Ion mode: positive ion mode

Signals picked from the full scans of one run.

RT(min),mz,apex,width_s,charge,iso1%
0.50,158.964,9.0e1,12,-,-
0.70,413.862,1.9e2,4,-,-
0.71,223.981,6.5e2,4,-,-
0.71,640.837,5.5e2,4,-,-
0.71,182.960,5.1e2,4,-,-
0.71,639.839,4.3e2,4,-,-
0.71,641.836,3.9e2,4,-,-
0.71,111.013,3.6e2,5,-,-
0.71,112.009,3.5e2,4,-,-
0.71,224.986,2.7e2,5,-,-
0.71,383.911,2.0e2,5,-,-
0.71,114.993,1.8e2,4,-,-
0.71,202.969,1.7e2,4,-,-
0.71,643.829,1.7e2,4,-,-
0.71,128.023,1.6e2,5,-,-
0.71,670.793,1.5e2,3,-,-
0.71,669.790,1.4e2,4,-,-
0.71,526.869,1.3e2,4,-,-
0.71,524.871,1.2e2,3,-,-
0.71,269.940,9.9e1,3,-,-
0.71,610.844,9.8e1,4,-,-
0.71,415.859,9.7e1,4,-,-
0.71,411.903,9.6e1,4,-,-
0.71,611.846,9.6e1,3,-,-
0.72,110.003,8.1e2,3,-,-
0.72,200.968,4.3e2,4,-,-
0.72,638.837,4.2e2,4,-,-
0.72,642.836,3.1e2,4,-,-
0.72,225.982,2.7e2,4,-,-
0.72,384.909,2.5e2,4,-,-
0.72,268.941,2.2e2,4,-,-
0.72,183.962,1.9e2,4,-,-
0.72,671.790,1.8e2,3,1,54
0.72,410.902,1.6e2,4,-,-
0.72,201.972,1.5e2,4,-,-
0.72,254.936,1.4e2,4,-,-
0.72,151.038,1.4e2,4,-,-
0.72,385.899,1.4e2,3,-,-
0.72,213.912,1.4e2,3,-,-
0.72,140.965,1.3e2,5,-,-
0.72,270.937,1.2e2,3,-,-
0.72,527.857,1.1e2,4,-,-
0.73,525.867,1.0e2,4,-,-
0.76,320.852,9.5e2,2,-,-
0.76,322.852,4.5e2,2,-,-
0.77,488.764,2.8e2,2,-,-
0.78,274.866,2.3e2,3,-,-
0.78,528.723,1.8e2,3,-,-
0.79,542.695,1.3e3,3,1,8
0.79,458.742,9.9e2,3,-,-
0.79,460.740,4.8e2,3,-,-
0.79,124.926,2.1e2,3,-,-
0.79,374.791,2.0e2,2,-,-
0.79,778.588,1.2e2,2,-,-
0.79,462.741,1.2e2,2,-,-
0.79,862.528,1.1e2,2,-,-
0.80,290.834,2.8e3,3,1,5
0.80,122.926,9.9e2,3,-,-
0.80,208.881,5.9e2,2,-,-
0.80,632.609,2.8e2,2,-,-
0.80,548.664,1.9e2,2,-,-
0.80,294.836,1.4e2,3,-,-
0.80,214.846,1.1e2,4,-,-
0.80,212.847,4.4e2,3,-,-
0.81,208.970,7.4e2,2,-,-
0.81,114.898,3.0e2,2,-,-
0.82,175.116,6.7e2,2,-,-
0.82,204.869,1.9e2,3,-,-
0.83,185.031,4.0e2,4,-,-
0.83,171.017,1.4e2,3,-,-
0.83,222.025,1.3e2,2,-,-
0.83,105.115,9.5e1,3,-,-
0.84,134.049,1.0e2,2,-,-
0.85,148.057,6.8e2,3,-,-
0.85,130.049,5.4e2,3,-,-
0.85,102.060,2.0e2,3,-,-
0.85,174.895,1.5e2,5,-,-
0.85,149.066,9.4e1,5,-,-
0.86,104.075,2.3e2,2,-,-
0.86,215.014,1.2e2,4,-,-
0.87,147.076,4.6e2,4,-,-
0.87,219.023,1.4e2,5,-,-
0.88,563.191,1.4e2,2,-,-
0.89,455.087,1.6e3,3,1,19
0.90,138.055,3.9e2,3,-,-
0.91,293.050,7.4e2,2,1,30
0.91,116.071,4.9e2,3,-,-
0.91,148.061,4.8e2,8,-,-
0.91,427.073,8.9e1,4,-,-
0.92,490.149,5.1e2,5,1,22
0.92,705.136,4.3e2,2,1,31
0.92,652.189,1.2e2,2,-,-
0.93,543.095,1.3e3,3,1,22
0.93,276.108,7.0e2,3,-,-
0.93,325.098,6.4e2,3,-,-
0.93,335.049,3.8e2,2,-,-
0.93,127.042,3.0e2,3,-,-
0.93,343.109,3.0e2,3,-,-
0.93,277.100,2.4e2,3,-,-
0.93,145.052,1.9e2,3,-,-
0.93,289.081,1.3e2,3,-,-
0.93,163.062,1.1e2,4,-,-
0.93,523.153,9.0e1,2,-,-
0.94,503.177,3.9e2,3,1,22
0.94,161.093,2.4e2,4,-,-
0.94,219.094,8.8e1,3,-,-
0.94,136.066,8.8e1,2,-,-
0.94,152.058,8.7e1,3,-,-
0.94,696.178,8.7e1,4,1,49
0.94,514.098,8.4e1,4,-,-
0.95,382.059,1.2e3,8,-,-
0.95,383.058,1.0e3,8,1,20
0.95,365.087,4.1e2,9,-,-
0.95,348.058,3.3e2,4,-,-
0.95,1065.223,2.5e2,3,-,-
0.95,1407.308,1.3e2,4,1,83
0.95,707.157,1.3e2,3,-,-
0.96,381.044,3.5e3,10,-,-
0.96,723.144,5.5e2,3,1,28
0.96,460.175,4.0e2,4,-,-
0.96,738.100,1.1e2,11,-,-
0.96,134.048,9.9e1,12,-,-
0.96,118.090,2.4e2,4,-,-
0.96,797.070,1.4e2,6,-,-
0.97,277.022,1.6e2,7,-,-
0.98,516.974,1.2e2,7,-,-
0.98,859.055,1.0e2,4,-,-
0.99,242.982,6.2e2,4,1,10
0.99,623.022,2.6e2,3,1,30
0.99,280.938,1.4e2,3,-,-
0.99,585.071,1.2e2,4,1,26
1.02,476.134,1.1e2,7,-,-
1.23,276.110,1.7e2,5,-,-
1.29,277.098,8.9e1,3,-,-
1.31,152.057,1.2e2,3,1,14
1.31,460.178,9.7e1,3,-,-
1.32,118.090,2.0e2,3,-,-
1.33,348.056,4.6e2,2,-,-
1.33,484.091,2.1e2,2,-,-
1.33,161.093,1.6e2,2,-,-
1.33,277.020,1.3e2,4,-,-
1.33,217.126,1.0e2,2,-,-
1.43,150.059,2.2e2,6,1,9
1.43,133.036,1.3e2,6,-,-
1.49,462.955,1.6e2,4,-,-
1.49,461.951,1.1e2,5,-,-
1.49,125.027,1.0e2,4,-,-
1.50,242.984,3.6e2,5,1,8
1.50,169.012,3.4e2,4,1,12
1.50,113.030,1.3e2,5,-,-
1.50,449.946,1.1e2,4,-,-
1.50,141.021,1.1e2,3,1,5
1.50,222.056,8.6e1,3,-,-
1.50,227.013,8.5e1,5,-,-
1.51,393.967,1.3e2,4,-,-
1.52,129.021,1.3e2,4,-,-
1.52,139.006,1.2e2,4,-,-
1.55,673.131,1.1e2,4,-,-
1.56,337.075,3.5e2,4,2,29
1.58,381.066,1.0e2,13,-,-
1.81,643.126,4.6e2,3,-,-
1.81,130.053,1.3e2,4,-,-
1.81,514.101,1.1e2,2,1,29
1.82,322.069,5.6e2,4,2,29
1.82,330.046,1.7e2,4,-,-
1.82,645.123,8.4e1,3,-,-
1.84,332.121,1.8e2,3,-,-
1.84,113.038,1.7e2,4,-,-
1.88,101.027,1.7e2,5,-,-
1.88,183.083,1.2e2,4,-,-
1.88,147.047,1.0e2,6,-,-
1.89,165.052,4.7e2,5,-,-
1.89,307.067,2.8e2,4,2,29
1.89,136.077,2.8e2,5,1,17
1.89,613.116,2.6e2,4,-,-
1.89,346.040,2.0e2,4,-,-
1.89,123.047,8.5e1,4,1,11
1.89,269.149,9.9e1,5,-,-
1.95,132.103,4.5e2,4,-,-
1.95,348.054,3.4e2,4,-,-
1.98,269.100,8.5e2,4,-,-
1.98,136.061,6.7e2,3,1,13
1.98,270.100,1.7e2,3,-,-
2.04,133.106,1.2e2,4,1,10
2.05,132.096,7.1e2,2,-,-
2.05,152.058,1.2e2,3,-,-
2.17,229.148,9.9e1,3,-,-
2.18,261.138,1.2e2,4,-,-
2.42,321.085,1.0e2,4,-,-
2.42,305.108,9.7e1,2,-,-
2.46,247.123,8.9e1,3,-,-
2.55,167.090,2.4e2,3,1,9
2.55,121.087,1.8e2,3,-,-
2.55,131.052,1.1e2,3,-,-
2.61,368.081,1.1e2,2,-,-
2.64,384.097,1.3e2,3,-,-
2.70,441.129,1.1e2,3,-,-
2.71,220.112,4.0e2,3,-,-
2.73,219.127,2.4e2,2,-,-
2.86,203.136,1.6e2,3,1,11
